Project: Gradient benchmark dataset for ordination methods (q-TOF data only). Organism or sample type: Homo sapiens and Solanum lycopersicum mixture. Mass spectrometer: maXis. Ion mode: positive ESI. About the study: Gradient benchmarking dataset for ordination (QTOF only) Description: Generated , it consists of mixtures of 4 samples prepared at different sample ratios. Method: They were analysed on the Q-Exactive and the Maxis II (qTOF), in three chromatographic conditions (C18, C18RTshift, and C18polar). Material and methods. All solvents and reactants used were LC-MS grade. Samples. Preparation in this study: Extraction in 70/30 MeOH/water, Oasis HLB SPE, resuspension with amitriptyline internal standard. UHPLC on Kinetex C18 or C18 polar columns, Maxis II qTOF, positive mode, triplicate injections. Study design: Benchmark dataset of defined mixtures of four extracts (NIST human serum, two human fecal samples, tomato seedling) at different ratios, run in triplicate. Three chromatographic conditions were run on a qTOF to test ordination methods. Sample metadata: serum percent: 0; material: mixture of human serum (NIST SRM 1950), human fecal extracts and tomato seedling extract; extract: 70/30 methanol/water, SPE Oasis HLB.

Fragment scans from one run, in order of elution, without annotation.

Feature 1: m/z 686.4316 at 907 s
686.435	100
321.281	12
303.267	9
359.252	8
684.522	8
222.123	7
615.488	7
616.509	7
123.047	7

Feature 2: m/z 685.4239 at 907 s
615.504	100
321.284	55
359.256	43
123.040	33
683.545	31
163.073	30
191.137	30
101.060	26
219.106	25
122.031	24
295.156	24
401.256	23
177.090	22
197.074	22

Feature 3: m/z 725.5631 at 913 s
685.438	100
725.565	79
686.438	42
723.559	12
363.294	10
148.997	6
686.347	6
687.426	5
665.533	5
575.494	5
607.381	5
361.279	5
567.329	4
723.452	4
495.267	4
359.263	4
607.347	4
439.215	4

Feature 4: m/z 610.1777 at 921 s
355.069	100
285.010	75
239.094	74
299.063	48
418.989	39
356.070	38
221.083	33
167.053	28
357.067	25
281.050	22
266.999	20
149.042	19
300.064	16
286.009	15
240.093	13
401.982	12
147.066	12
222.075	11

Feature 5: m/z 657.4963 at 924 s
377.265	100
657.504	71
378.271	17
375.253	17
295.257	6
125.022	5
403.285	4
379.265	3
195.097	3
376.253	3
225.079	3
575.009	3
177.092	3

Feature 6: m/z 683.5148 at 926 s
401.271	100
402.268	69
403.275	66
495.249	38
623.504	34
440.202	22
176.030	20
624.504	20
573.484	19
195.056	18

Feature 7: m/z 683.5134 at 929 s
401.266	100
683.520	90
403.280	22
402.265	17
404.291	6
125.019	2
629.380	2
581.489	2
405.281	2

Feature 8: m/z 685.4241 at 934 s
401.268	100
683.520	56
402.272	19
403.276	5
683.450	3
125.021	3
209.084	3
623.499	2

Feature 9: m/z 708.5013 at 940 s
551.327	100
495.264	93
607.389	91
663.453	55
552.333	43
608.392	39
496.266	26
664.454	23
439.200	23
609.399	8
665.465	6
553.343	6
553.323	5
440.203	5
497.263	5
607.295	4
496.201	3
363.166	3

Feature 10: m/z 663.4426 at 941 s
495.264	100
551.327	47
439.199	43
496.271	29
607.390	22
552.328	14
440.207	9
383.137	8
608.387	8
497.270	5
327.076	5
495.168	3
384.143	3
385.145	2
363.175	2
609.404	2
553.326	2

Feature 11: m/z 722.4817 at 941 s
685.433	100
495.261	27
551.333	16
607.389	14
496.273	13
552.329	12
608.395	7
663.453	5
440.206	4
664.446	4
686.438	4
497.286	3
609.398	3
439.192	3
148.996	3

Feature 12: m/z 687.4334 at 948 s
685.434	100
687.440	12

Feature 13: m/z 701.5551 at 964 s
642.544	100
239.128	94

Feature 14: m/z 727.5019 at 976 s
685.436	100
686.441	61
659.523	34
377.267	31
660.531	19
687.442	12
378.268	3
148.997	3
661.511	3
688.447	3
661.546	3
237.111	2
686.358	2
193.090	2
293.133	2
647.419	2

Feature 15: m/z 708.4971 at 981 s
551.330	100
495.266	92
607.392	70
663.454	38
552.328	32
496.268	25
439.200	21
608.403	18
664.465	10
609.394	8
134.977	8
553.329	6
495.205	5
359.164	5
497.266	5
595.478	4
597.492	4
551.212	4

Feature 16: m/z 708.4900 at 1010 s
495.262	100
551.322	78
607.389	59
663.449	39
496.266	35
552.331	34
608.387	27
664.450	26
439.200	20
134.982	15
440.206	13
553.325	9
275.119	7
665.468	7
595.472	6
705.381	5
123.082	5
705.441	5

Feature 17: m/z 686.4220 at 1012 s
179.066	100
153.127	91
365.210	83
163.149	79

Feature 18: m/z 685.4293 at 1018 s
685.436	100
123.039	2
181.088	2
221.122	1
269.083	1
